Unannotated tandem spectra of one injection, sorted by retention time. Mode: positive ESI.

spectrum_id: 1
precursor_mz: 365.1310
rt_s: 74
peaks:
  150.0879: 42
  182.0022: 34
  196.0122: 100
  197.0253: 46
  208.0027: 48
  214.0308: 29
  216.0197: 46
  315.2444: 36
  328.8811: 30

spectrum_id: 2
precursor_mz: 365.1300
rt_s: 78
peaks:
  149.0231: 41
  168.9252: 35
  176.9655: 54
  195.0108: 42
  196.0163: 100
  199.0225: 33
  203.1856: 38
  212.9985: 39
  214.0221: 62
  215.0338: 39
  216.0200: 36
  222.0155: 49
  232.0373: 37
  306.8761: 35

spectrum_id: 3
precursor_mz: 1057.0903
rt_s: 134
peaks:
  137.0768: 58
  140.0617: 34
  154.0840: 39
  412.7442: 35
  512.8729: 47
  585.7682: 42
  702.5245: 40
  720.6182: 33
  735.6183: 36
  883.0290: 44
  891.0910: 69
  944.0000: 45
  945.0005: 100
  1016.9885: 37

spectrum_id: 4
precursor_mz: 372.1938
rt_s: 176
peaks:
  88.9949: 46
  98.8977: 53
  99.8720: 38
  136.9067: 39
  144.1018: 59
  166.0608: 58
  184.0721: 61
  185.0844: 36
  201.1035: 71
  212.0669: 100
  221.1090: 40
  225.0926: 48
  227.1113: 63
  255.1118: 52

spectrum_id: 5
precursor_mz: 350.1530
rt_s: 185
peaks:
  146.0822: 17
  188.2253: 17
  220.0571: 23
  233.0670: 48
  234.0757: 20
  235.0816: 39
  262.0992: 32
  263.0793: 42
  278.0920: 52
  279.0987: 19
  332.1328: 16
  334.1472: 29
  335.1721: 18
  350.1489: 100

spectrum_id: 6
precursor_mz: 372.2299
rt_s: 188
peaks:
  154.0617: 37
  180.0715: 33
  193.0731: 42
  195.1024: 33
  197.1092: 46
  208.0949: 59
  209.1238: 52
  222.1192: 39
  223.1226: 63
  225.1283: 38
  225.8845: 41
  240.1041: 33
  340.1953: 36
  341.1965: 100

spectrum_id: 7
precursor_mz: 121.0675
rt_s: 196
peaks:
  56.0396: 18
  91.0495: 30
  92.0245: 19
  92.0551: 15
  94.0634: 8
  95.0505: 13
  101.9815: 13
  104.0513: 17
  106.0375: 14
  107.0480: 25
  108.0509: 12
  119.0575: 19
  121.0683: 100

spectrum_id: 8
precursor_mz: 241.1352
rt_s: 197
peaks:
  91.0559: 17
  107.1137: 13
  120.9566: 8
  121.0641: 100
  122.0653: 18
  140.9960: 15
  184.9979: 8
  197.1039: 11
  199.1153: 14

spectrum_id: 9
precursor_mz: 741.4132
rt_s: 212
peaks:
  233.9944: 12
  254.9363: 11
  267.0025: 10
  292.8603: 14
  377.1545: 10
  381.2007: 10
  382.1976: 100
  383.2001: 26
  384.2097: 10
  399.0513: 12
  406.1158: 10
  451.8751: 12
  465.9193: 14
  466.9122: 10

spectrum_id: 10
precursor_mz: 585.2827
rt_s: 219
peaks:
  112.0532: 23
  112.1129: 100
  227.0525: 24
  254.9578: 13
  258.8786: 19
  292.0120: 22
  292.1888: 18
  307.0781: 18
  328.8810: 25
  329.2024: 22
  332.0179: 16
  361.8430: 16
  452.8432: 17
  472.8345: 19

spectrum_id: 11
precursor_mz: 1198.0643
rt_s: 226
peaks:
  107.9641: 17
  272.1820: 20
  277.0464: 100
  278.0566: 58
  295.0614: 13
  379.9075: 20
  788.1873: 14
  797.6927: 18
  809.6093: 13
  881.7465: 18
  943.9847: 13
  944.0536: 15
  962.9250: 17
  1047.6649: 14

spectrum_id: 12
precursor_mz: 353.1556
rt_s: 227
peaks:
  94.0673: 6
  96.0861: 7
  98.0544: 6
  98.0724: 6
  98.0964: 100
  99.0997: 13
  110.1005: 6
  112.1117: 99
  121.0288: 7
  227.0440: 7
  237.0916: 10
  253.0645: 6
  295.0062: 17
  353.1541: 24

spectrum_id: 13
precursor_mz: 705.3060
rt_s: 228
peaks:
  112.1115: 100
  204.9771: 40
  206.1614: 34
  272.0342: 35
  298.8269: 32
  339.1429: 38
  410.5032: 37
  539.5206: 45
  552.8096: 37
  587.1421: 34
  611.9221: 41
  646.6292: 42
  670.3419: 47
  695.1113: 38

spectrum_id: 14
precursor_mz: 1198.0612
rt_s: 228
peaks:
  135.0015: 14
  202.1969: 17
  259.2827: 24
  266.7909: 28
  277.0450: 100
  278.0439: 31
  315.9804: 15
  556.0856: 15
  604.4074: 17
  665.4810: 14
  682.4182: 14
  944.0176: 30
  988.3826: 18
  1005.7158: 16

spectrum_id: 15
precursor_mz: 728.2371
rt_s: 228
peaks:
  112.1116: 28
  202.9221: 14
  280.9298: 11
  290.8742: 14
  337.1299: 12
  345.9688: 12
  374.0143: 13
  437.9787: 12
  450.9824: 11
  452.9796: 13
  474.1718: 100
  475.1707: 42
  477.1751: 19
  621.8336: 12

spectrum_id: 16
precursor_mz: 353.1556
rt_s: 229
peaks:
  45.9722: 15
  98.0964: 95
  99.0739: 13
  112.1113: 100
  113.1165: 25
  121.0252: 14
  131.0872: 14
  147.0410: 16
  159.0447: 13
  175.0037: 12
  197.8141: 12
  202.0071: 14
  311.0147: 13
  333.0998: 13

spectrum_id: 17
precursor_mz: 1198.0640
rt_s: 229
peaks:
  63.0003: 16
  153.9283: 15
  215.9044: 11
  277.0465: 100
  278.0469: 21
  348.9067: 13
  437.1747: 16
  528.9576: 13
  633.2106: 12
  810.8263: 14
  907.0424: 14
  943.9586: 12
  1084.9487: 13
  1174.3103: 12

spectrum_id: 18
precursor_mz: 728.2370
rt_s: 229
peaks:
  112.1112: 21
  206.8906: 12
  269.0320: 14
  270.9517: 11
  275.0558: 15
  277.0455: 14
  299.0537: 12
  421.4957: 13
  446.8155: 11
  462.9201: 14
  473.8438: 11
  474.1727: 100
  475.1734: 69
  476.1906: 20

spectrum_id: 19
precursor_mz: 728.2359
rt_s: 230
peaks:
  135.0014: 15
  156.9562: 18
  202.0949: 16
  252.1090: 16
  277.0392: 22
  288.9085: 17
  361.8889: 15
  386.0809: 16
  404.8166: 20
  420.0465: 23
  436.9960: 21
  438.9579: 20
  462.7105: 21
  474.1690: 100

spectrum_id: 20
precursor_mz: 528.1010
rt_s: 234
peaks:
  122.9634: 9
  221.0588: 9
  255.0636: 13
  257.0664: 9
  273.9712: 11
  274.0380: 37
  277.0449: 100
  277.1539: 9
  278.0500: 23
  283.0445: 30
  285.0380: 10
  311.0249: 13
  315.0081: 10
  508.3824: 11

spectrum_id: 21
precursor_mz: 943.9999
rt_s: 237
peaks:
  112.1125: 100
  160.1337: 51
  210.0491: 46
  512.6975: 42
  542.7897: 32
  544.7483: 39
  658.7618: 53
  682.0753: 51
  699.9055: 32
  718.1843: 32
  773.8422: 47
  781.0177: 42
  899.1186: 45
  943.9937: 32

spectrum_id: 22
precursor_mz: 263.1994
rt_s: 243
peaks:
  101.9493: 42
  108.9763: 50
  127.0569: 40
  140.9672: 68
  143.0668: 40
  145.0783: 46
  172.1142: 58
  178.0342: 91
  181.0050: 44
  188.1106: 41
  192.1282: 40
  232.0815: 87
  234.0932: 100
  236.1142: 62

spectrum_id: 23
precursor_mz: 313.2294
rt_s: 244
peaks:
  118.0217: 52
  170.0966: 51
  170.9907: 69
  184.1168: 47
  185.1205: 47
  198.1316: 100
  203.0808: 43
  213.1469: 56
  226.1481: 44
  227.1159: 55
  229.1330: 49
  260.0653: 47
  268.1873: 47
  269.0942: 46

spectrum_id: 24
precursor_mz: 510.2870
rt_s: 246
peaks:
  108.0529: 18
  112.1081: 18
  112.9569: 20
  118.0346: 23
  150.0710: 20
  151.0735: 100
  152.0763: 20
  165.0945: 26
  188.1242: 21
  257.1142: 19
  263.1621: 20
  320.9920: 20
  323.0457: 27
  507.2764: 19

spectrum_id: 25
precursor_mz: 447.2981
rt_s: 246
peaks:
  117.0678: 100
  118.1431: 73
  128.9833: 77
  158.9645: 90
  186.9195: 67
  210.1008: 65
  258.8501: 77
  295.1977: 83
  330.3811: 85
  340.9337: 67
  341.2351: 52
  359.2301: 81
  365.9706: 98
  414.5090: 60

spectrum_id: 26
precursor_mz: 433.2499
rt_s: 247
peaks:
  91.0533: 24
  103.0537: 21
  105.0697: 20
  119.0726: 21
  120.0786: 42
  120.1043: 25
  222.0037: 22
  235.8824: 24
  251.0704: 24
  254.1502: 100
  255.1597: 55
  290.9487: 28
  301.0653: 27
  374.2604: 27

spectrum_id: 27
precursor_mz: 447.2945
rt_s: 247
peaks:
  125.9765: 16
  156.9483: 14
  205.0881: 17
  266.1766: 19
  282.0383: 24
  308.0034: 16
  323.2031: 23
  361.1206: 16
  369.2180: 22
  389.2473: 15
  391.7211: 16
  427.1249: 17
  439.3833: 20
  447.2896: 100

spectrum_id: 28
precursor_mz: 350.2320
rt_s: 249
peaks:
  52.0472: 26
  98.0938: 25
  112.1112: 22
  114.9522: 28
  123.8655: 31
  141.0155: 68
  142.0187: 21
  152.0893: 21
  175.0222: 28
  201.9082: 23
  217.0730: 30
  237.9135: 20
  254.1888: 100
  255.1892: 25

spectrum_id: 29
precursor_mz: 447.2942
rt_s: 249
peaks:
  107.0827: 19
  122.1195: 22
  140.0828: 22
  173.0163: 20
  210.8776: 26
  220.8575: 17
  241.0212: 17
  241.0551: 16
  279.9797: 16
  302.1285: 19
  321.1321: 20
  331.2173: 17
  373.1793: 18
  447.2931: 100

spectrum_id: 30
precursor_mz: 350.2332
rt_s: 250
peaks:
  141.0147: 89
  142.0213: 35
  149.9735: 15
  157.0115: 35
  159.0245: 21
  183.0915: 15
  210.8978: 16
  212.1465: 17
  254.1924: 100
  255.1910: 25
  256.1891: 26
  313.9208: 16
  332.2232: 17
  350.2306: 21

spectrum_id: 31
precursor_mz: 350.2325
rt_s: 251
peaks:
  101.0413: 17
  126.1268: 9
  141.0151: 91
  142.0198: 20
  157.0100: 29
  159.0259: 29
  175.0176: 27
  176.0295: 10
  212.1439: 11
  223.0905: 11
  254.1939: 100
  255.1944: 17
  256.1892: 17
  350.2314: 24

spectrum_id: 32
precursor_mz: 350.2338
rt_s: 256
peaks:
  98.0962: 4
  101.0398: 7
  130.0686: 9
  141.0161: 72
  142.0164: 6
  157.0114: 14
  159.0265: 14
  160.0280: 4
  175.0209: 13
  212.1446: 11
  230.1527: 5
  254.1933: 100
  255.1937: 16
  256.1880: 5

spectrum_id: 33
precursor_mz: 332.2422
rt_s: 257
peaks:
  121.0497: 16
  123.0250: 90
  124.0299: 31
  130.0640: 23
  137.0421: 16
  175.9638: 16
  206.1073: 16
  254.1075: 18
  254.1920: 100
  255.1944: 23
  262.1561: 15
  271.0145: 16
  314.2318: 20
  332.2375: 34

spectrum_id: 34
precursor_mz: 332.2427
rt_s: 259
peaks:
  49.9452: 13
  101.0402: 16
  123.0243: 47
  124.0268: 17
  141.0350: 19
  145.0621: 13
  154.1112: 12
  170.0982: 21
  177.0795: 13
  183.0781: 13
  211.1437: 12
  212.1441: 17
  254.1915: 100
  255.1978: 27

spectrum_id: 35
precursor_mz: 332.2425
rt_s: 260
peaks:
  57.0017: 12
  73.9712: 12
  123.0253: 26
  130.0710: 14
  142.9715: 13
  172.1133: 12
  176.9125: 12
  205.0991: 20
  212.1471: 11
  223.1171: 12
  254.1916: 100
  255.1904: 13
  256.1978: 12
  332.2395: 19

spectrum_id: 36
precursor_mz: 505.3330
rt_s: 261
peaks:
  150.8889: 16
  173.0869: 16
  187.0963: 17
  191.1059: 17
  196.1018: 21
  225.0179: 18
  286.1511: 16
  296.0941: 23
  313.1912: 16
  353.9662: 20
  375.8175: 17
  400.4074: 16
  503.4059: 15
  505.3339: 100

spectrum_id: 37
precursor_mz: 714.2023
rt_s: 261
peaks:
  112.1121: 100
  113.1155: 34
  220.9313: 22
  365.0229: 23
  412.8327: 27
  423.4592: 25
  451.1212: 38
  462.8643: 28
  483.0382: 23
  488.2578: 21
  509.8748: 22
  510.0518: 22
  603.0813: 23
  604.5485: 24

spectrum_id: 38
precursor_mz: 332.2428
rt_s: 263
peaks:
  98.1015: 3
  123.0259: 51
  125.0219: 10
  130.0658: 5
  148.0798: 8
  188.8397: 3
  205.0999: 4
  212.1441: 6
  236.1764: 5
  254.1921: 100
  255.1953: 21
  256.1901: 6
  304.8429: 3
  314.2332: 4

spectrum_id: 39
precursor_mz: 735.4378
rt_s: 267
peaks:
  109.1188: 6
  140.0827: 6
  157.9371: 6
  212.1481: 9
  254.1898: 44
  255.1949: 21
  256.8574: 6
  300.8667: 5
  332.2065: 6
  350.2291: 100
  351.2300: 25
  352.2215: 10
  480.8271: 6
  486.1576: 6

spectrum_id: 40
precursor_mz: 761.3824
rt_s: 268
peaks:
  199.0869: 20
  243.9528: 25
  254.1917: 33
  256.1965: 25
  279.1341: 22
  346.1903: 25
  348.2124: 67
  349.2140: 43
  350.2301: 100
  351.2226: 30
  352.2332: 28
  412.1514: 84
  413.1525: 29
  414.1488: 46

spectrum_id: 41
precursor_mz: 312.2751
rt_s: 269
peaks:
  121.0669: 100
  126.1352: 67
  128.1449: 76
  129.0685: 88
  171.1025: 93
  184.9003: 72
  203.1457: 69
  212.0642: 67
  217.0524: 74
  248.8958: 76
  253.1751: 67
  286.7473: 79
  294.2542: 83
  296.2312: 69

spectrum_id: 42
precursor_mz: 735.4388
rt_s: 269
peaks:
  133.0612: 31
  254.1913: 34
  265.2098: 29
  309.7278: 26
  313.9314: 28
  348.3641: 27
  350.2261: 100
  351.2360: 25
  354.1947: 29
  387.9994: 24
  434.1462: 23
  509.7447: 25
  522.8643: 24
  574.8934: 26

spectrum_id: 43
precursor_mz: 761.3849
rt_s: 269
peaks:
  132.9877: 31
  250.1754: 28
  348.2090: 100
  349.2187: 24
  351.2315: 27
  352.2271: 32
  382.8065: 26
  408.2074: 34
  410.7488: 24
  413.1565: 27
  414.1469: 34
  443.0873: 25
  465.7422: 26
  638.7169: 26

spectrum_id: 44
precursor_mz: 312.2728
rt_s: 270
peaks:
  101.0440: 23
  103.0575: 25
  111.0625: 12
  119.0499: 11
  121.0679: 16
  128.1424: 19
  129.0716: 17
  147.0826: 12
  158.1150: 8
  170.9257: 8
  210.8951: 8
  294.2596: 13
  296.2007: 8
  312.2704: 100

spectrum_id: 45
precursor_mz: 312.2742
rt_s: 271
peaks:
  99.0264: 11
  101.0415: 20
  103.0568: 33
  119.0496: 10
  121.0673: 28
  128.1438: 21
  129.0730: 14
  147.0809: 9
  185.1331: 8
  203.1439: 10
  254.1883: 9
  294.2563: 17
  295.2618: 13
  312.2708: 100

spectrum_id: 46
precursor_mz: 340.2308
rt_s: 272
peaks:
  139.0459: 27
  141.0170: 80
  145.0759: 42
  147.0556: 27
  157.0136: 31
  172.1221: 32
  178.9569: 26
  182.0803: 28
  203.1205: 25
  242.1565: 34
  252.1407: 26
  254.1908: 100
  255.2043: 31
  285.1219: 26

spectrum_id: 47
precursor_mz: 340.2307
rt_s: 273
peaks:
  101.9512: 23
  137.0720: 22
  141.0132: 100
  157.0105: 21
  158.0071: 21
  159.0309: 26
  163.0534: 38
  175.0246: 19
  212.2148: 18
  254.1934: 74
  255.1897: 19
  255.2121: 21
  268.8751: 19
  272.8879: 18

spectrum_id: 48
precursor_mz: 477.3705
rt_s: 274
peaks:
  112.1143: 18
  159.0622: 15
  178.9221: 18
  196.9471: 24
  212.0090: 19
  215.1445: 16
  250.1753: 100
  251.1734: 23
  253.0641: 17
  321.1700: 17
  349.2411: 20
  371.2358: 16
  435.2663: 15
  474.1775: 28

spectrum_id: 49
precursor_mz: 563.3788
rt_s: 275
peaks:
  98.0661: 13
  98.9709: 15
  146.0988: 13
  153.0307: 20
  220.9254: 14
  279.7397: 13
  309.0380: 18
  334.1526: 31
  343.0351: 15
  373.2981: 13
  436.0890: 14
  485.0262: 16
  561.5614: 13
  563.3765: 100

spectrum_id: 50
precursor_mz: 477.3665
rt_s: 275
peaks:
  171.0425: 14
  183.0644: 12
  221.1295: 14
  250.1768: 100
  251.1837: 31
  268.0110: 13
  278.0147: 12
  288.8745: 13
  319.1046: 15
  342.2650: 14
  385.2167: 13
  463.7468: 12
  475.2614: 14
  475.3127: 13

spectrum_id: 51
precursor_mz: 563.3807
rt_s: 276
peaks:
  112.1165: 6
  170.9646: 7
  176.0558: 7
  226.9538: 7
  242.9283: 6
  278.1211: 7
  284.9000: 6
  395.9910: 7
  400.8776: 6
  429.2788: 7
  465.8454: 6
  490.8607: 7
  514.2754: 6
  563.3755: 100

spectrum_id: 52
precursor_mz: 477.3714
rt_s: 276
peaks:
  112.1135: 21
  147.0435: 15
  201.0436: 11
  243.1858: 10
  250.1764: 100
  251.1784: 20
  252.1848: 11
  269.0203: 11
  284.1480: 10
  300.9429: 9
  302.3637: 9
  339.9531: 12
  367.1632: 11
  405.2248: 12

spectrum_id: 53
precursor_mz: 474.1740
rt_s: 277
peaks:
  112.1158: 16
  131.0006: 11
  158.1023: 13
  214.1125: 15
  250.1757: 100
  251.1826: 23
  269.0190: 12
  276.8910: 11
  279.0945: 15
  292.1857: 11
  292.8393: 12
  315.0821: 13
  339.2085: 12
  355.8298: 11

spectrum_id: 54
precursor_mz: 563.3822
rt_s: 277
peaks:
  111.0655: 3
  133.9883: 3
  138.1229: 3
  195.9656: 4
  227.9658: 3
  270.8113: 3
  295.1912: 3
  317.1528: 3
  335.8158: 3
  405.2298: 3
  460.2057: 3
  480.4662: 3
  519.3077: 3
  563.3758: 100

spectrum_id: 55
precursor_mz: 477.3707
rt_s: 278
peaks:
  208.1669: 14
  250.1360: 15
  250.1783: 100
  251.1791: 46
  257.0890: 11
  269.0292: 11
  297.1779: 13
  301.1783: 16
  336.8947: 14
  337.1886: 13
  354.3639: 11
  372.2384: 12
  390.1555: 13
  475.2924: 11

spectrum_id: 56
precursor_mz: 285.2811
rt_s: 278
peaks:
  98.9850: 38
  121.0662: 37
  161.9928: 41
  177.0797: 42
  184.1193: 100
  185.1118: 33
  200.1419: 36
  200.9283: 39
  213.0570: 39
  214.8533: 35
  216.9560: 41
  222.9154: 44
  260.9104: 47
  270.1272: 41

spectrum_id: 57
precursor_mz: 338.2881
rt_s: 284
peaks:
  64.9696: 17
  91.0514: 16
  101.0409: 100
  111.0615: 16
  119.0509: 16
  128.1415: 51
  129.0715: 31
  147.0833: 39
  188.1240: 18
  213.1350: 17
  254.1935: 17
  290.1886: 18
  320.2862: 36
  338.2842: 70

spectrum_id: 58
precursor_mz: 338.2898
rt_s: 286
peaks:
  74.0106: 21
  102.0478: 20
  111.0694: 18
  129.0735: 20
  148.0831: 19
  159.0623: 18
  161.0490: 20
  196.9083: 29
  198.9719: 22
  200.1049: 20
  203.8955: 20
  254.1990: 20
  309.1431: 19
  338.2870: 100

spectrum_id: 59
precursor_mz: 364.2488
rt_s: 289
peaks:
  94.9986: 15
  109.0432: 61
  115.0611: 15
  125.0181: 17
  126.0264: 17
  155.0318: 100
  166.9116: 16
  173.0416: 53
  208.1007: 15
  226.1604: 17
  268.2075: 75
  269.2108: 34
  332.2152: 20
  364.2434: 22

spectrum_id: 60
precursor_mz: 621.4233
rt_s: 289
peaks:
  168.0650: 9
  169.9279: 10
  188.9086: 7
  238.2822: 7
  248.1337: 8
  270.9324: 7
  337.1143: 9
  414.4242: 9
  418.9951: 11
  460.8803: 7
  537.1425: 8
  545.3616: 8
  576.1642: 8
  621.4175: 100

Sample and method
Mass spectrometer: maXis
Dose: 10 µM
Run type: standard
Extract: methanol
Project: NIH Pharmacologically Active Library
